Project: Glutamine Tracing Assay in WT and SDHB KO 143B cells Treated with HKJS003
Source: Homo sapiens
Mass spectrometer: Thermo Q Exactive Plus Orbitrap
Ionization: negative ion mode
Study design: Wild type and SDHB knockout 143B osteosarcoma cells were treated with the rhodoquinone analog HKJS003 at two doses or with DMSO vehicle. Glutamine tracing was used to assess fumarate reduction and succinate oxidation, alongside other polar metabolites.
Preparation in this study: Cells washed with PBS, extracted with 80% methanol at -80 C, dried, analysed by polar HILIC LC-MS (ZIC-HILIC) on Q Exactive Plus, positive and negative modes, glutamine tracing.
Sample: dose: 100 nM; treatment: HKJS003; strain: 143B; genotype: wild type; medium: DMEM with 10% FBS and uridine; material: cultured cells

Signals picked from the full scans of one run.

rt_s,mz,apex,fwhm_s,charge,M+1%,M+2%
7,109.003,5.5e4,22,-,-,-
7,117.045,5.4e4,10,-,-,-
11,117.019,1.2e5,6,-,-,-
11,97.003,6.9e4,18,-,-,-
12,158.035,6.9e4,6,-,-,-
12,122.071,6.2e4,13,-,-,-
12,212.057,5.5e4,7,-,-,-
12,170.046,5.2e4,13,-,-,-
14,115.029,5.4e4,16,-,-,-
15,85.998,4.1e5,10,-,-,-
17,94.040,6.4e4,6,-,-,-
17,142.050,5.8e4,105,-,-,-
17,255.101,5.7e4,13,-,-,-
17,180.077,5.4e4,22,-,-,-
21,134.048,5.6e4,12,-,-,-
26,117.019,9.3e4,10,-,-,-
26,141.030,6.1e4,72,-,-,-
30,169.086,5.7e4,88,-,-,-
31,119.024,1.9e5,19,-,-,-
31,210.078,1.6e5,12,-,-,-
31,108.038,1.3e5,57,-,-,-
31,156.056,9.8e4,19,-,-,-
31,160.062,8.9e4,12,-,-,-
31,100.998,8.6e4,18,-,-,-
31,162.078,8.6e4,18,-,-,-
31,199.073,7.3e4,10,-,-,-
31,137.046,7.1e4,9,-,-,-
31,155.035,6.9e4,18,-,-,-
31,172.070,6.0e4,18,-,-,-
31,137.071,5.6e4,9,-,-,-
31,205.073,5.5e4,18,-,-,-
31,149.035,5.4e4,19,-,-,-
31,108.032,5.3e4,18,-,-,-
33,136.051,4.5e5,10,-,-,-
33,172.062,2.0e5,19,-,-,-
33,94.003,1.8e5,6,-,-,-
33,116.024,1.6e5,19,-,-,-
33,143.915,8.9e4,22,-,-,-
33,159.030,8.7e4,16,-,-,-
33,196.062,8.6e4,19,-,-,-
33,151.062,7.6e4,9,-,-,-
33,211.073,6.9e4,19,-,-,-
33,158.035,5.9e4,18,-,-,-
33,112.998,5.5e4,85,-,-,-
33,185.046,5.4e4,16,-,-,-
33,72.992,5.4e4,10,-,-,-
33,158.054,5.2e4,9,-,-,-
33,109.003,5.2e4,7,-,-,-
34,89.023,4.0e5,12,-,-,-
34,325.168,5.2e4,58,2,44,-
36,99.044,5.3e4,102,-,-,-
40,76.969,3.6e5,31,-,-,-
43,169.051,6.3e4,16,-,-,-
45,85.998,4.5e5,6,-,-,-
45,214.073,1.1e5,18,-,-,-
45,142.040,7.0e4,16,-,-,-
45,135.019,6.9e4,10,-,-,-
45,179.057,6.0e4,4,-,-,-
45,203.057,5.8e4,15,-,-,-
46,134.048,5.6e4,16,-,-,-
50,100.998,6.4e4,9,-,-,-
50,76.987,5.8e4,16,-,-,-
52,117.019,8.1e4,9,-,-,-
52,224.094,6.1e4,7,-,-,-
58,76.969,3.4e5,6,-,-,-
61,117.019,9.5e4,13,-,-,-
64,180.033,5.3e4,91,-,-,-
65,161.046,1.6e5,32,-,-,-
65,225.089,1.4e5,14,-,-,-
65,214.073,1.2e5,35,-,-,-
65,156.056,9.9e4,35,-,-,-
65,174.078,8.8e4,37,-,-,-
65,178.061,8.8e4,29,-,-,-
65,176.046,8.7e4,29,-,-,-
65,142.040,7.8e4,35,-,-,-
65,137.046,5.7e4,23,-,-,-
65,177.041,5.6e4,37,-,-,-
65,172.051,5.6e4,6,-,-,-
65,106.043,5.2e4,9,-,-,-
66,122.035,3.9e5,22,-,-,-
66,94.003,1.5e5,16,-,-,-
66,200.094,1.2e5,37,-,-,-
66,147.030,8.2e4,16,-,-,-
66,169.051,7.7e4,35,-,-,-
66,104.024,6.5e4,20,-,-,-
66,106.036,6.0e4,23,-,-,-
66,179.057,6.0e4,22,-,-,-
66,185.046,5.7e4,19,-,-,-
66,158.035,5.5e4,34,-,-,-
66,203.057,5.4e4,35,-,-,-
66,182.046,5.2e4,20,-,-,-
68,243.100,6.2e4,29,-,-,-
69,89.023,4.2e5,51,-,-,-
69,89.013,9.1e4,37,-,-,-
71,158.046,1.2e5,37,-,-,-
71,155.035,8.1e4,32,-,-,-
71,188.093,6.6e4,54,-,-,-
71,108.032,5.6e4,20,-,-,-
72,155.070,5.3e4,66,-,-,-
74,213.149,5.7e4,48,-,-,-
75,76.969,3.5e5,22,-,-,-
87,76.969,3.4e5,12,-,-,-
94,182.046,5.8e4,6,-,-,-
94,143.035,5.4e4,12,-,-,-
97,243.899,7.2e4,41,-,-,-
100,76.969,3.1e5,7,-,-,-
102,143.915,6.0e4,39,-,-,-
106,179.057,6.5e4,10,-,-,-
110,76.003,2.5e5,12,-,-,-
110,115.014,1.2e5,12,-,-,-
110,200.057,1.2e5,7,-,-,-
110,225.089,1.1e5,6,-,-,-
110,76.987,1.1e5,16,-,-,-
110,204.089,9.1e4,10,-,-,-
110,205.073,6.7e4,12,-,-,-
110,199.062,6.7e4,10,-,-,-
110,143.035,6.3e4,4,-,-,-
110,241.084,6.2e4,3,-,-,-
110,193.072,5.3e4,25,-,-,-
111,242.105,5.2e4,31,-,-,-
112,865.505,2.4e5,7,1,57,-
112,793.504,1.8e5,7,1,52,-
112,817.504,9.6e4,6,-,-,-
112,332.174,2.1e5,10,2,40,-
113,745.504,2.1e5,10,-,-,-
113,771.520,1.6e5,9,-,-,-
113,273.128,1.5e5,8,2,26,-
113,795.519,1.4e5,7,-,-,-
113,719.488,9.1e4,7,-,-,-
113,791.488,9.0e4,7,-,-,-
113,769.504,6.4e4,7,-,-,-
114,465.305,3.4e5,7,1,31,-
115,788.548,3.5e5,9,1,37,48
115,834.530,1.7e5,9,-,-,-
115,810.532,9.4e4,6,-,-,-
115,325.167,9.1e4,10,-,-,-
115,838.561,8.7e4,7,-,-,-
115,425.258,7.1e4,9,-,-,-
115,911.566,5.8e4,7,-,-,-
115,489.278,1.6e5,9,1,32,-
115,381.232,1.2e5,7,1,18,-
115,485.279,9.8e4,10,1,23,-
115,393.769,8.9e4,7,2,56,-
116,353.201,4.5e5,7,1,19,9
116,748.527,4.0e5,13,1,45,-
116,421.227,3.6e5,8,1,19,-
116,760.515,2.8e5,9,1,43,29
116,397.227,2.8e5,7,1,20,-
116,786.531,2.7e5,9,1,48,-
116,861.551,2.7e5,9,1,54,-
116,835.535,1.8e5,9,-,-,-
116,836.545,1.7e5,7,1,60,-
116,365.343,1.5e5,8,1,25,-
116,857.520,1.5e5,9,1,63,-
116,486.342,1.4e5,9,1,36,-
116,337.206,1.4e5,7,1,19,-
116,833.519,1.2e5,7,-,-,-
116,772.525,1.0e5,12,-,-,-
116,859.534,9.6e4,9,-,-,-
116,325.168,7.5e4,6,-,-,-
116,314.168,7.5e4,13,-,-,-
116,367.358,7.1e4,9,-,-,-
116,418.214,6.5e4,8,-,-,-
116,337.311,9.1e4,9,-,-,-
116,392.761,8.2e4,7,2,58,-
116,339.327,7.5e4,6,-,-,-
116,307.195,7.1e4,9,-,-,-
116,321.174,6.4e4,10,-,-,-
116,529.306,5.9e4,9,1,36,-
116,303.200,5.4e4,6,-,-,-
116,321.211,5.3e4,9,-,-,-
118,722.515,4.5e5,10,1,37,15
118,764.525,3.6e5,7,1,42,-
118,742.541,3.3e5,16,1,38,27
118,766.541,3.0e5,7,1,51,-
118,746.513,2.9e5,12,-,-,-
118,750.546,2.3e5,13,-,-,-
118,388.253,1.7e5,7,1,25,-
118,418.279,1.5e5,10,1,31,-
118,738.509,1.2e5,7,-,-,-
118,328.232,1.1e5,10,-,-,-
118,279.164,1.1e5,9,-,-,-
118,720.496,8.4e4,10,-,-,-
118,299.159,7.0e4,12,-,-,-
118,758.500,6.9e4,6,-,-,-
118,379.753,6.9e4,6,-,-,-
118,325.238,6.7e4,9,-,-,-
118,250.145,6.0e4,12,-,-,-
118,410.237,5.3e4,4,-,-,-
118,307.265,4.4e5,9,1,26,4
118,441.253,1.8e5,9,1,21,-
118,311.296,1.4e5,10,1,30,-
118,315.137,1.1e5,7,-,-,-
118,297.280,8.7e4,7,-,-,-
119,309.280,3.8e5,9,1,33,-
119,305.249,1.8e5,10,1,26,-
119,714.510,1.5e5,13,-,-,-
119,892.573,1.5e5,13,1,64,-
119,283.111,1.3e5,7,-,-,-
119,327.254,8.9e4,7,-,-,-
